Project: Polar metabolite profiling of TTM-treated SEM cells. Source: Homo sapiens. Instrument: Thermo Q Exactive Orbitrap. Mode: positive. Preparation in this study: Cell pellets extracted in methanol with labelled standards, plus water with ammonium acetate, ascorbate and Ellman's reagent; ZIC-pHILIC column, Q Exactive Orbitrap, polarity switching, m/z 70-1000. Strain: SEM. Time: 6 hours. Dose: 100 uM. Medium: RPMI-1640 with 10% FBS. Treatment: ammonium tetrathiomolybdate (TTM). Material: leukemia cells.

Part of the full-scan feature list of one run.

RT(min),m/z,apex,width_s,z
7.26,193.061,1.3e5,15,-
7.28,165.052,2.1e5,20,-
7.30,202.083,3.1e5,16,-
7.30,171.186,1.3e5,30,-
7.30,150.998,1.3e5,7,-
7.30,241.119,1.3e5,9,-
7.30,436.146,1.2e5,8,-
7.30,342.103,1.2e5,7,-
7.32,113.035,5.2e5,14,-
7.32,243.029,3.9e5,18,-
7.32,272.088,2.5e5,30,-
7.32,118.065,2.2e5,23,-
7.32,227.056,1.9e5,27,-
7.32,205.119,1.7e5,28,-
7.32,96.081,1.3e5,5,-
7.33,130.159,8.1e5,144,-
7.33,191.106,4.1e5,9,-
7.33,276.999,3.3e5,15,-
7.33,391.012,1.8e5,9,-
7.33,220.102,1.6e5,6,-
7.35,254.033,9.4e5,8,-
7.35,341.099,4.7e5,21,-
7.35,258.989,4.1e5,10,-
7.35,163.006,3.7e5,9,-
7.35,305.087,3.4e5,32,-
7.35,336.157,2.9e5,18,-
7.35,313.070,2.0e5,12,-
7.35,173.082,2.0e5,13,-
7.37,123.044,8.8e5,16,-
7.37,130.068,7.2e5,14,-
7.37,229.155,6.0e5,16,-
7.37,238.073,5.5e5,16,-
7.37,147.045,4.8e5,14,-
7.37,119.050,4.7e5,14,-
7.37,156.075,4.0e5,16,-
7.37,459.140,2.3e5,5,-
7.37,255.017,2.3e5,7,-
7.37,356.099,2.1e5,39,-
7.37,299.125,1.7e5,13,-
7.37,144.097,1.7e5,7,-
7.37,312.120,1.3e5,9,-
7.37,118.050,1.2e5,13,-
7.39,128.071,6.0e5,14,-
7.39,127.076,4.1e5,16,-
7.39,133.072,2.6e5,16,-
7.39,143.046,1.9e5,22,-
7.39,122.060,1.7e5,15,-
7.39,96.045,1.5e5,27,-
7.39,265.011,1.5e5,15,-
7.39,181.061,1.3e5,42,-
7.41,329.135,2.6e5,29,-
7.41,227.067,2.6e5,33,-
7.41,344.135,2.3e5,24,-
7.41,159.150,2.1e5,114,-
7.41,137.080,2.1e5,14,-
7.41,233.066,2.0e5,43,-
7.41,347.098,2.0e5,12,-
7.41,77.091,1.9e5,14,-
7.41,354.977,1.5e5,14,-
7.41,340.104,1.5e5,13,-
7.41,382.135,1.3e5,14,-
7.43,197.093,4.7e5,15,-
7.43,279.100,4.3e5,18,-
7.43,415.136,3.6e5,29,-
7.43,189.078,3.4e5,6,-
7.43,189.095,3.2e5,14,-
7.43,413.141,2.9e5,15,-
7.43,157.134,2.3e5,97,-
7.43,275.136,2.1e5,15,-
7.43,348.093,1.7e5,26,-
7.45,215.176,3.9e5,17,-
7.45,352.136,2.2e5,16,-
7.45,75.100,2.2e5,7,-
7.45,135.102,1.7e5,45,-
7.45,303.100,1.6e5,7,-
7.47,402.104,1.8e5,20,-
7.47,373.076,1.4e5,6,-
7.47,354.104,1.2e5,9,-
7.49,148.061,7.1e5,29,-
7.49,409.146,6.8e5,20,-
7.49,276.072,6.1e5,22,-
7.49,209.093,4.6e5,13,-
7.49,124.064,3.6e5,15,-
7.49,316.065,2.2e5,21,-
7.49,360.130,1.9e5,7,-
7.49,265.082,1.6e5,6,-
7.49,155.107,1.5e5,25,-
7.51,194.067,4.6e5,24,-
7.51,190.085,4.4e5,16,-
7.51,194.057,2.2e5,35,-
7.51,329.099,1.9e5,21,-
7.51,536.167,1.6e5,55,-
7.51,200.067,1.5e5,10,-
7.53,174.040,5.5e5,29,-
7.53,386.109,1.7e5,13,-
7.53,384.093,1.5e5,14,-
7.53,122.081,1.5e5,7,-
7.53,172.109,1.4e5,9,-
7.55,339.141,4.8e5,22,-
7.55,117.114,2.6e5,22,-
